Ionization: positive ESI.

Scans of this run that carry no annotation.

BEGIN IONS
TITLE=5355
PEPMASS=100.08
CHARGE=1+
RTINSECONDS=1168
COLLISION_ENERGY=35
58.96 32
59.84 100
65.43 2
66.57 3
END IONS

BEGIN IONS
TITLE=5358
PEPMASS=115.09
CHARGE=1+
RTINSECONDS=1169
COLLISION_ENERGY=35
73.91 100
82.99 4
END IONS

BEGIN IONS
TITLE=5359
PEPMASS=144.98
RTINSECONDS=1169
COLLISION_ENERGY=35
100.12 3
102.10 30
103.88 100
END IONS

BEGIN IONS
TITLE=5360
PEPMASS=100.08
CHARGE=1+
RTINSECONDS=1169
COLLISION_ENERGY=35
58.62 42
59.99 100
63.41 3
64.28 3
65.27 5
66.15 7
67.17 6
68.06 2
END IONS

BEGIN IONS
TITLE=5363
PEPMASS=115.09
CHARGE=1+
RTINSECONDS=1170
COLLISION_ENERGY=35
73.98 100
82.98 5
END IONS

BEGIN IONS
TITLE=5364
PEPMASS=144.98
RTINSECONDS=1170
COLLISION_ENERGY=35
100.02 3
102.08 29
103.31 3
103.99 100
END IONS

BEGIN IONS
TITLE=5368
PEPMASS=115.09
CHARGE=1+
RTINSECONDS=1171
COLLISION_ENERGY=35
73.98 100
83.33 8
END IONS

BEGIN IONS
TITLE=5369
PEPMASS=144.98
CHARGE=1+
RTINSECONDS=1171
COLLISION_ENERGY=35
102.12 29
103.84 100
END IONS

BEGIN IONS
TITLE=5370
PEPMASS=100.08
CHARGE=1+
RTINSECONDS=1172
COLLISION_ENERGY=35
58.86 31
59.95 100
63.85 2
65.09 3
66.22 4
67.25 4
END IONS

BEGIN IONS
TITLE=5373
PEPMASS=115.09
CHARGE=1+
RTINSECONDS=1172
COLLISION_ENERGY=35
73.95 100
83.02 3
END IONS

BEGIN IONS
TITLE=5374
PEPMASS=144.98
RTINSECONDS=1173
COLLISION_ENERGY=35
102.15 27
103.86 100
END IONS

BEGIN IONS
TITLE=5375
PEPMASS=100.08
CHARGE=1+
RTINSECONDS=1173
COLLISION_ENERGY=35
58.76 32
59.92 100
END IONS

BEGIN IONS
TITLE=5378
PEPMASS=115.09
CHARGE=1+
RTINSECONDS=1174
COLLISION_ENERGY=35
74.04 100
83.32 7
END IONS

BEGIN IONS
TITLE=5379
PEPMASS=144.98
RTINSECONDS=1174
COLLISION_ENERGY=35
102.18 27
103.87 100
END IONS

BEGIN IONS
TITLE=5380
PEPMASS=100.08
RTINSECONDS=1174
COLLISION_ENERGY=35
58.58 29
59.91 100
66.88 2
END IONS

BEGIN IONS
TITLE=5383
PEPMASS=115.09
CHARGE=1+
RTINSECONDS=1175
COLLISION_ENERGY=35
73.97 100
83.11 4
END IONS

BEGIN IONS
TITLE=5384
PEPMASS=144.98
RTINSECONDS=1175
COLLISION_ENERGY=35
102.16 27
103.97 100
END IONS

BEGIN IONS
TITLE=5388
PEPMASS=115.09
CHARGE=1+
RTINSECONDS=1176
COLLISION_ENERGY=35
74.07 100
78.42 3
80.55 3
81.64 3
82.46 2
83.44 12
END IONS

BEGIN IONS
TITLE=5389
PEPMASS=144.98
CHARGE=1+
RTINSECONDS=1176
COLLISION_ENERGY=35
60.00 2
102.15 25
103.16 4
103.95 100
104.87 2
END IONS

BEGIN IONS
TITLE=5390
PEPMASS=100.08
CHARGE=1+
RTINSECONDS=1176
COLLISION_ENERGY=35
58.89 28
59.92 100
63.32 3
64.30 3
65.31 4
66.20 6
67.07 6
END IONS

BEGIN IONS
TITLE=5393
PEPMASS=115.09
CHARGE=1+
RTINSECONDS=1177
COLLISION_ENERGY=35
73.99 100
74.99 2
83.07 4
END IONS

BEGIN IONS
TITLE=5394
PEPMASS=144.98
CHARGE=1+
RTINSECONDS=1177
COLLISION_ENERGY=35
102.17 26
103.94 100
END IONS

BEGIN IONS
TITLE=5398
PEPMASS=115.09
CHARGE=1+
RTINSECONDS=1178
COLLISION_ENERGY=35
73.86 100
83.07 3
END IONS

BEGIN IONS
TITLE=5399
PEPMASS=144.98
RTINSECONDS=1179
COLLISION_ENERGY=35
60.09 2
100.27 2
102.18 28
103.89 100
END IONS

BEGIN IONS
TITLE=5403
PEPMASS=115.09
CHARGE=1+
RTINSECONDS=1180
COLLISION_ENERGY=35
74.07 100
78.50 2
81.94 3
83.03 9
END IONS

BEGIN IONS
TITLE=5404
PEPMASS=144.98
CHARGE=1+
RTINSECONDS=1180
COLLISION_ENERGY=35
102.17 22
103.88 100
END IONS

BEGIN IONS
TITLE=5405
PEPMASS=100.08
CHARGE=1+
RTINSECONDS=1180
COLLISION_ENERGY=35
58.85 42
60.01 100
63.33 5
64.39 6
65.40 11
66.40 9
67.14 8
67.88 4
END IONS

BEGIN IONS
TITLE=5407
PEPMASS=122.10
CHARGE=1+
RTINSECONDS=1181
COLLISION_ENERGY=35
92.99 4
93.99 3
104.01 100
END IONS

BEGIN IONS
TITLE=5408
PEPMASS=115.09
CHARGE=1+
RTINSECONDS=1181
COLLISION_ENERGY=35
73.97 100
83.01 5
END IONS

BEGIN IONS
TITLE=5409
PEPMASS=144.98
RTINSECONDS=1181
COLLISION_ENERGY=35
100.17 2
102.12 31
103.82 100
END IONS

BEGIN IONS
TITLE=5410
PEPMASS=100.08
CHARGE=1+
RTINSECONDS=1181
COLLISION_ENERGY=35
58.77 39
59.99 100
62.33 2
63.37 6
64.42 5
65.39 9
66.47 8
67.22 5
67.95 4
END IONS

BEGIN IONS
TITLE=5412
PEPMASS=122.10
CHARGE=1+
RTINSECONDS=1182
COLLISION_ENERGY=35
93.97 5
104.02 100
END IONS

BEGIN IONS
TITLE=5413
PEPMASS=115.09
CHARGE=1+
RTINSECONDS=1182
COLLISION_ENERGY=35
73.97 100
83.05 5
END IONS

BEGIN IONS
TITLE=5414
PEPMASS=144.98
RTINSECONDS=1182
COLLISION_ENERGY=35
100.20 2
102.16 26
103.96 100
END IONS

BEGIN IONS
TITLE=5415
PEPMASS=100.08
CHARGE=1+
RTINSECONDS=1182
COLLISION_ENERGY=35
58.82 27
59.92 100
66.23 5
END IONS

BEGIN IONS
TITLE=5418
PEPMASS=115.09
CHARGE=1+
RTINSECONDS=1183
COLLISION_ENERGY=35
74.03 100
82.95 6
END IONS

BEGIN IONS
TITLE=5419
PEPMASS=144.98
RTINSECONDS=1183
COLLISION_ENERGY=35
100.25 2
102.16 28
103.91 100
END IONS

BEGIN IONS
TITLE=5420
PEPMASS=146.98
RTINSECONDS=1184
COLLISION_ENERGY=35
103.98 4
104.97 6
106.00 100
119.07 2
128.10 4
END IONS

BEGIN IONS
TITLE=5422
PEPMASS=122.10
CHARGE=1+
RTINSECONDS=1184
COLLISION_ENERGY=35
94.09 6
95.16 12
104.02 100
105.04 3
END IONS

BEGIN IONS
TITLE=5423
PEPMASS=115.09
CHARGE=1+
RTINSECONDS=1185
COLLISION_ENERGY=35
73.99 100
74.98 2
82.13 2
82.98 4
END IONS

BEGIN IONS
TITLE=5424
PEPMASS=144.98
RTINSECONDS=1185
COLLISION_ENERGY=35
59.97 3
100.18 3
102.06 31
103.19 3
103.95 100
END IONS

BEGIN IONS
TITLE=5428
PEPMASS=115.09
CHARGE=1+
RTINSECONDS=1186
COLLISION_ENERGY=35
74.05 100
80.92 2
83.09 6
END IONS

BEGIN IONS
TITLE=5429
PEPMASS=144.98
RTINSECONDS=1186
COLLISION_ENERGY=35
60.03 2
100.12 3
102.08 31
103.11 2
103.99 100
END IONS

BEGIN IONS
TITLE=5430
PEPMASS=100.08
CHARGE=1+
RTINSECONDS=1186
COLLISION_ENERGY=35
58.81 30
59.82 100
END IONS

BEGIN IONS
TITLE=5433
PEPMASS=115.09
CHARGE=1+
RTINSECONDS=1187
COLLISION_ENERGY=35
74.04 100
78.96 2
80.17 3
81.27 3
82.33 4
83.09 7
84.06 4
END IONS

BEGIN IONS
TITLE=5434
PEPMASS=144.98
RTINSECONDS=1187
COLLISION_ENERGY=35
100.13 2
102.16 27
103.83 100
END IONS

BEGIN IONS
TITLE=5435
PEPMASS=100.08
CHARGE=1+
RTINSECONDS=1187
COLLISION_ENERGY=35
58.81 27
59.91 100
65.45 3
66.48 2
END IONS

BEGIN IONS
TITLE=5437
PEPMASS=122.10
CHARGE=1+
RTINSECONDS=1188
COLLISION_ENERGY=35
93.05 2
94.02 3
104.07 100
112.24 4
END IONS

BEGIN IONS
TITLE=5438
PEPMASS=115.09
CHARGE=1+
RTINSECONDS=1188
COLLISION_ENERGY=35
74.02 100
81.26 2
83.09 6
84.02 2
END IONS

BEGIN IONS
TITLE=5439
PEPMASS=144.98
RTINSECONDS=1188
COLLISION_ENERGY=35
100.12 2
102.13 27
103.94 100
END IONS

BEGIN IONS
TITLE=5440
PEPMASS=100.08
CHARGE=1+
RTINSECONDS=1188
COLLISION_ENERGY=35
58.60 28
59.88 100
66.41 2
END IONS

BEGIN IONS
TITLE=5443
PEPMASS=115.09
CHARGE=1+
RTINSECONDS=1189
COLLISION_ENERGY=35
73.97 100
83.03 4
END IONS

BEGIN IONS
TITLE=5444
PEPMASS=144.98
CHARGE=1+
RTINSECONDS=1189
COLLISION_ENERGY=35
100.20 2
102.11 30
103.89 100
END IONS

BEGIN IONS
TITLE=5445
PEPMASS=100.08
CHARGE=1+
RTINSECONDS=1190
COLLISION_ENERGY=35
58.80 31
59.98 100
63.39 3
64.40 2
65.33 4
66.22 4
66.83 3
END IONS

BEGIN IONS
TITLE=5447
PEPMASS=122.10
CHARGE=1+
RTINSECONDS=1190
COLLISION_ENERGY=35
82.02 8
91.72 6
95.08 14
104.07 100
END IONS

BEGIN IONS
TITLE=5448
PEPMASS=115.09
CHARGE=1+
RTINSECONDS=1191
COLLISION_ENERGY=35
73.89 100
82.96 4
END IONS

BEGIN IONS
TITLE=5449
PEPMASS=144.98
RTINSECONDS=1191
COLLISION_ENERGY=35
100.17 2
102.13 25
103.87 100
END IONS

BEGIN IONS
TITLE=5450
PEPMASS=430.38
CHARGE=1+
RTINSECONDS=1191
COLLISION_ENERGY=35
136.17 3
137.11 5
149.11 4
163.14 15
164.16 28
165.11 100
166.17 10
175.17 5
177.15 5
191.21 6
205.16 46
206.10 5
219.13 9
233.25 4
303.25 3
311.43 3
373.42 4
387.32 11
401.37 16
402.35 5
411.39 17
412.34 6
END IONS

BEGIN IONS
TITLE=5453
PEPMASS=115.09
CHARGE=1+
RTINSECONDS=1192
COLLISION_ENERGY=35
73.98 100
82.89 4
END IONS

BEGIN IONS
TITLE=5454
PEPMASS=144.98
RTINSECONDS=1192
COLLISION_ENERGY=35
100.07 2
102.08 30
103.80 100
END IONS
